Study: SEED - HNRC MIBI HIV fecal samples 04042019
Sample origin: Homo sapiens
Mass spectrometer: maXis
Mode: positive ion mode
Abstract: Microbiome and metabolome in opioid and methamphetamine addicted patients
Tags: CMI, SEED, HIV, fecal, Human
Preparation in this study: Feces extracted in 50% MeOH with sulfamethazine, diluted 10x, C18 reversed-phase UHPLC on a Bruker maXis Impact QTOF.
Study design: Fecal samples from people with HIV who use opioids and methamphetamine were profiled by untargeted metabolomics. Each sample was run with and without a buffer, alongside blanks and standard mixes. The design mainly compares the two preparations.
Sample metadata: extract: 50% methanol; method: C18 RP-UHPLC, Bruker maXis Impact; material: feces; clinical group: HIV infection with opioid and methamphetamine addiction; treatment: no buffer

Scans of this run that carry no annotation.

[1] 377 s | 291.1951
81.9947=9, 90.0545=5, 95.0846=4, 97.9893=7, 109.9914=7, 112.0361=7, 128.0000=16, 142.0168=5, 142.9879=13, 146.0121=9, 217.0498=8, 221.1190=6, 223.1348=35, 225.1484=12, 231.1190=5, 235.0622=8, 241.1470=21, 243.1621=11, 254.2135=9, 255.2154=6, 259.1618=25, 260.1606=6, 261.1762=6, 264.1281=6, 264.1636=9, 266.1786=81, 267.1797=14, 282.1747=8, 284.1893=100, 285.1913=11

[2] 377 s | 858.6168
316.1856=100, 317.1889=16, 757.4725=7, 758.4755=19, 759.4785=6

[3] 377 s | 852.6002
133.0853=4, 277.2153=4, 310.1688=4, 316.1855=20, 328.1793=5, 399.2163=2, 581.3841=23, 582.3867=7, 735.4885=3, 752.5183=12, 753.5190=6, 757.4720=100, 758.4751=40, 759.4780=7

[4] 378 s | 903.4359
89.0583=1, 133.0851=2, 165.0883=1, 175.0967=1, 177.1109=1, 233.1892=1, 277.2156=2, 316.1868=1, 321.2399=1, 609.3870=1, 801.4985=5, 802.5013=20, 803.5034=12, 804.5022=2, 805.5052=1, 823.5414=1, 824.5454=1, 903.4373=100

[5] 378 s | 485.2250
121.0642=3, 133.0877=2, 189.0406=3, 233.0689=3, 277.0946=4, 287.1438=3, 316.1855=3, 345.0585=4, 370.1348=2, 389.0951=2, 434.2551=100, 434.7581=56, 435.2581=18, 435.7561=3, 482.2223=5, 482.7154=5, 483.2152=3, 485.2238=37

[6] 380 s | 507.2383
233.0693=2, 277.0855=2, 456.2693=100, 456.7704=52, 457.2717=16, 457.7740=6, 504.2341=4, 504.7341=2, 507.2380=35

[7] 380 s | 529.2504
121.0665=3, 233.0706=3, 233.1900=3, 316.1878=2, 407.2045=2, 478.2821=100, 478.7848=66, 479.2844=16, 479.7776=4, 526.2390=7, 529.2504=34

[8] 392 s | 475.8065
89.0583=61, 121.0635=100, 124.0792=9, 133.0849=64, 147.0786=39, 149.0935=14, 165.0891=31, 166.0908=13, 177.1112=39, 221.1386=10, 233.1892=75, 234.1918=13, 271.1478=10, 277.2162=23, 278.2184=10, 287.1459=11, 363.1742=19, 407.2039=42, 408.2089=13, 451.2318=43, 452.2348=12, 463.2502=11

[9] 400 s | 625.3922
540.0062=1, 622.0291=10, 623.0319=3, 625.3922=100

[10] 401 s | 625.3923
477.9920=1, 540.0057=2, 622.0282=11, 623.0308=3, 625.3922=100

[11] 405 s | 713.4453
133.0849=1, 710.4927=1, 713.4446=100

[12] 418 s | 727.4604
133.0836=1, 727.4598=100

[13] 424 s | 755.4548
87.0426=1, 89.0601=1, 133.0853=1, 233.1869=1, 277.2158=1, 278.2180=1, 752.5012=1, 753.5106=1, 755.4554=100

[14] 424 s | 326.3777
184.2069=2, 186.2207=24, 187.2230=3, 326.3785=100

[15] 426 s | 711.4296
87.0441=1, 133.0836=1, 233.1895=1, 277.2167=1, 278.2167=1, 708.4775=1, 711.4299=100

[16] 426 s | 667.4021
87.0449=1, 133.0846=1, 233.1877=1, 277.2206=1, 278.2193=1, 664.4582=1, 667.4031=100

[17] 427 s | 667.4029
87.0426=1, 89.0588=1, 133.0867=1, 165.0905=1, 177.1095=1, 233.1889=1, 234.1944=1, 277.2169=1, 278.2184=1, 647.4387=1, 664.4576=1, 667.4032=100

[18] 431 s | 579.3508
87.0439=1, 121.0653=1, 133.0841=1, 165.0887=1, 177.1124=1, 233.1918=1, 234.1931=1, 277.2144=2, 318.1230=1, 329.1544=1, 467.2278=1, 579.3511=100

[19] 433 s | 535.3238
154.0571=1, 177.1123=2, 233.1901=3, 277.2124=2, 285.1305=1, 301.1286=1, 533.3815=1, 535.3241=100

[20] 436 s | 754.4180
133.0816=3, 165.0909=4, 177.1115=5, 277.2141=4, 309.2042=3, 752.5192=7, 754.4164=100

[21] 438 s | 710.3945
89.0626=1, 121.0630=2, 133.0841=4, 165.0871=1, 177.1108=2, 233.1911=3, 277.2139=4, 321.2419=2, 691.4622=2, 707.4256=2, 708.4794=1, 710.3928=100

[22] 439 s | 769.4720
101.0598=1, 133.0855=1, 175.1079=1, 277.2123=1, 766.5154=1, 769.4702=100

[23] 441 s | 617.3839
86.0076=10, 89.0582=5, 121.0640=7, 130.0302=20, 133.0858=7, 147.0765=4, 165.0908=7, 174.0580=25, 204.9748=5, 218.0815=5, 233.1902=21, 234.1986=4, 269.9345=6, 277.2176=19, 289.9465=8, 290.9248=6, 292.9206=5, 331.9525=13, 333.9499=5, 336.9440=4, 349.9633=6, 351.9565=16, 353.9521=5, 373.9592=5, 393.9669=20, 413.9743=12, 415.9772=8, 455.9868=23, 457.9839=9, 475.9916=18, 477.9868=38, 540.0055=100, 541.0102=9, 558.0145=24, 559.0208=5, 617.3853=9

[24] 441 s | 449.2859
128.9548=6, 151.0745=6, 344.0483=29, 346.0528=7, 362.0633=13, 365.0559=6, 430.1240=16, 431.1177=7, 432.1185=8, 449.2875=100

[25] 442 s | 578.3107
121.0649=2, 132.0275=1, 133.0843=3, 142.9404=1, 165.0901=2, 233.1895=2, 519.3268=6, 575.4067=2, 578.3131=100

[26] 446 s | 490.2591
165.0912=2, 233.1881=1, 317.2044=5, 431.2782=4, 487.3600=31, 488.3606=18, 490.2592=100

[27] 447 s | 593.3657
128.9536=1, 227.0860=1, 227.1281=1, 303.1383=1, 317.2129=1, 593.3677=100

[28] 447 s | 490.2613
317.2044=4, 471.3340=5, 487.3605=100, 488.3618=40, 490.2618=47

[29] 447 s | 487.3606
128.9531=4, 166.0903=3, 196.8608=4, 378.1292=3, 487.3596=100

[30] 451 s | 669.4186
589.4300=3, 667.4459=13, 669.4178=100

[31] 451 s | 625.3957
393.9711=3, 455.9868=2, 475.9933=3, 477.9882=4, 540.0060=10, 541.0084=3, 558.0135=4, 622.0283=100, 623.0314=27, 623.4148=3, 625.3914=8

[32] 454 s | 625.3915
393.9690=3, 413.9746=2, 415.9718=2, 455.9861=3, 475.9937=3, 477.9896=5, 540.0054=14, 541.0115=2, 558.0159=4, 622.0291=100, 623.0336=25, 625.3932=8

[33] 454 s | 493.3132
491.3369=21, 493.3142=100

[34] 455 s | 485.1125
121.0648=8, 128.9490=9, 133.0874=7, 227.0411=5, 263.0484=32, 264.0497=5, 281.0500=5, 301.0581=7, 319.1107=32, 375.1712=60, 376.1747=16, 431.2355=15, 485.1117=100

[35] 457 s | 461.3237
127.0354=9, 128.9518=3, 142.0579=5, 155.0658=6, 189.1671=4, 207.0303=6, 223.0620=8, 225.0417=6, 281.0558=8, 299.0625=9, 300.0686=3, 375.2139=8, 404.2512=6, 405.2633=11, 461.3239=100

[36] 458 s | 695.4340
552.5368=3, 695.4337=100

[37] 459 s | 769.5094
194.1194=1, 221.1532=1, 769.5078=100

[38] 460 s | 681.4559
89.0575=1, 681.4559=100

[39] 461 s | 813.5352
131.0704=1, 133.0849=1, 184.0746=1, 277.2154=1, 372.2437=1, 809.5628=1, 810.5700=2, 811.5580=1, 813.5354=100

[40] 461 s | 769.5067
766.5303=1, 766.5598=1, 767.5345=1, 769.5086=100
